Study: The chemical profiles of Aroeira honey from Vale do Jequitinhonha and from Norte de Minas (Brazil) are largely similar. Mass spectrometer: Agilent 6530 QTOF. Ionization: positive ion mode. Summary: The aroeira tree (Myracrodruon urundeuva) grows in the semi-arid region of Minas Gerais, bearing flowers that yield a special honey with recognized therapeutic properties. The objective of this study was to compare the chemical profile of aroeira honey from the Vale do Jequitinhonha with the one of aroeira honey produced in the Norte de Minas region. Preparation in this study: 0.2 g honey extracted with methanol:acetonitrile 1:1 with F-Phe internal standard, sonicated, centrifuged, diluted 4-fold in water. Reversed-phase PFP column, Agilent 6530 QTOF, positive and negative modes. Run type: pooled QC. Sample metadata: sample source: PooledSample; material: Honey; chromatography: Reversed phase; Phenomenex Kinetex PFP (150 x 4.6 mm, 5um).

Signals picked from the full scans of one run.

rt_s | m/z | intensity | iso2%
712 | 150.120 | 1.7e3 | -
712 | 151.074 | 1.5e3 | -
712 | 233.076 | 1.5e3 | -
712 | 100.931 | 1.3e3 | -
712 | 304.131 | 3.5e3 | -
712 | 213.146 | 2.3e3 | -
712 | 348.086 | 1.9e3 | -
712 | 305.151 | 1.8e3 | -
712 | 421.071 | 1.6e3 | -
712 | 576.318 | 1.1e3 | -
713 | 365.111 | 2.6e3 | -
713 | 289.124 | 1.1e3 | -
713 | 228.100 | 1.8e3 | -
713 | 405.104 | 1.8e3 | -
713 | 279.059 | 1.7e3 | -
714 | 253.139 | 2.6e3 | -
714 | 369.061 | 2.1e3 | -
714 | 337.116 | 1.6e3 | -
714 | 355.171 | 1.4e3 | -
714 | 441.798 | 1.2e3 | -
714 | 445.796 | 3.1e3 | -
714 | 427.098 | 1.9e3 | -
714 | 441.173 | 1.5e3 | -
714 | 279.063 | 1.5e3 | -
714 | 201.016 | 1.4e3 | -
714 | 123.118 | 1.3e3 | -
714 | 312.161 | 1.3e3 | -
714 | 223.093 | 1.2e3 | -
714 | 350.230 | 1.1e3 | -
714 | 116.928 | 1.1e3 | -
715 | 293.128 | 4.3e3 | -
715 | 112.954 | 1.3e3 | -
715 | 391.169 | 1.2e3 | -
715 | 245.076 | 1.2e3 | -
715 | 186.147 | 1.2e3 | -
715 | 383.163 | 1.1e3 | -
715 | 120.952 | 1.1e3 | -
715 | 149.044 | 2.8e3 | -
715 | 249.108 | 2.6e3 | -
715 | 455.180 | 2.4e3 | -
715 | 325.155 | 2.3e3 | -
715 | 143.061 | 1.5e3 | -
715 | 128.950 | 1.5e3 | -
715 | 217.106 | 1.4e3 | -
715 | 239.085 | 1.1e3 | -
716 | 349.095 | 2.1e3 | -
716 | 376.196 | 1.5e3 | -
716 | 134.892 | 1.3e3 | -
716 | 181.084 | 1.2e3 | -
716 | 209.079 | 1.9e3 | -
716 | 369.148 | 1.6e3 | -
716 | 353.302 | 1.4e3 | -
716 | 151.110 | 1.3e3 | -
716 | 339.132 | 1.2e3 | -
717 | 247.130 | 2.4e3 | -
717 | 130.064 | 2.0e3 | -
717 | 163.073 | 1.8e3 | -
717 | 153.090 | 1.4e3 | -
717 | 396.186 | 1.3e3 | -
718 | 367.065 | 4.2e3 | -
718 | 220.111 | 3.2e3 | -
718 | 297.237 | 1.6e3 | -
718 | 201.120 | 1.5e3 | -
718 | 185.113 | 1.3e3 | -
718 | 307.111 | 1.1e3 | -
718 | 396.178 | 1.1e3 | -
718 | 150.110 | 1.7e3 | -
718 | 133.083 | 1.6e3 | -
718 | 191.104 | 1.1e3 | -
718 | 137.094 | 1.1e3 | -
719 | 297.111 | 2.8e3 | -
719 | 121.028 | 2.5e3 | -
719 | 397.141 | 1.9e3 | -
719 | 352.097 | 1.8e3 | -
719 | 119.085 | 1.2e3 | -
719 | 114.091 | 1.2e3 | -
719 | 273.129 | 1.1e3 | -
719 | 253.103 | 1.1e3 | -
719 | 221.116 | 1.1e3 | -
719 | 450.243 | 2.7e3 | -
719 | 273.168 | 1.9e3 | -
719 | 176.985 | 1.8e3 | -
719 | 123.115 | 1.4e3 | -
719 | 449.789 | 1.4e3 | -
719 | 303.146 | 1.4e3 | -
719 | 251.161 | 1.2e3 | -
719 | 105.031 | 1.1e3 | -
719 | 149.093 | 1.1e3 | -
719 | 209.045 | 1.1e3 | -
720 | 313.125 | 3.0e3 | -
720 | 241.089 | 2.0e3 | -
720 | 369.152 | 1.5e3 | -
720 | 111.090 | 1.3e3 | -
720 | 165.054 | 1.2e3 | -
720 | 446.795 | 1.1e3 | -
720 | 207.027 | 1.1e3 | -
720 | 367.164 | 4.6e3 | -
720 | 158.152 | 3.8e3 | -
720 | 159.082 | 1.9e3 | -
720 | 150.125 | 1.6e3 | -
720 | 149.111 | 1.3e3 | -
720 | 428.159 | 1.2e3 | -
720 | 148.035 | 1.1e3 | -
721 | 170.151 | 1.4e3 | -
721 | 217.103 | 1.4e3 | -
721 | 455.184 | 1.3e3 | -
721 | 273.135 | 1.1e3 | -
721 | 163.120 | 1.1e3 | -
721 | 319.116 | 1.1e3 | -
721 | 118.918 | 4.4e3 | -
721 | 353.243 | 2.5e3 | -
721 | 265.023 | 1.4e3 | -
721 | 198.148 | 1.4e3 | -
721 | 377.171 | 1.3e3 | -
721 | 158.190 | 1.2e3 | -
721 | 341.150 | 1.1e3 | -
722 | 405.246 | 2.6e3 | -
722 | 287.145 | 1.7e3 | -
722 | 379.201 | 1.7e3 | -
722 | 223.130 | 1.7e3 | -
722 | 287.050 | 1.5e3 | -
722 | 297.240 | 1.4e3 | -
722 | 417.200 | 1.2e3 | -
722 | 255.170 | 1.2e3 | -
722 | 245.096 | 1.1e3 | -
722 | 625.304 | 2.2e3 | -
722 | 327.040 | 2.0e3 | -
722 | 371.162 | 1.7e3 | -
722 | 263.124 | 1.2e3 | -
723 | 114.066 | 1.8e3 | -
724 | 185.117 | 4.0e3 | -
724 | 171.102 | 2.2e3 | -
724 | 323.142 | 1.7e3 | -
724 | 129.104 | 1.3e3 | -
725 | 118.087 | 1.4e3 | -
725 | 143.960 | 2.7e3 | -
725 | 151.036 | 2.2e3 | -
725 | 111.010 | 1.7e3 | -
725 | 184.989 | 1.5e3 | -
725 | 103.077 | 1.5e3 | -
725 | 182.961 | 1.2e3 | -
725 | 143.002 | 1.2e3 | -
726 | 106.066 | 2.8e3 | -
726 | 244.942 | 2.0e3 | -
726 | 198.069 | 1.4e3 | -
726 | 161.535 | 3.2e3 | -
726 | 299.090 | 3.0e3 | -
726 | 391.284 | 2.5e3 | -
726 | 160.076 | 2.4e3 | -
726 | 150.113 | 1.9e3 | -
726 | 325.108 | 1.7e3 | -
726 | 195.101 | 1.6e3 | -
726 | 213.111 | 1.3e3 | -
726 | 101.965 | 1.1e3 | -
727 | 347.086 | 4.4e3 | -
727 | 197.082 | 2.1e3 | -
727 | 241.946 | 2.0e3 | -
727 | 305.131 | 1.7e3 | -
727 | 138.090 | 1.7e3 | -
727 | 141.091 | 1.6e3 | -
727 | 223.134 | 1.3e3 | -
727 | 342.171 | 1.3e3 | -
727 | 245.167 | 1.1e3 | -
728 | 330.125 | 4.7e3 | -
729 | 113.964 | 2.8e3 | -
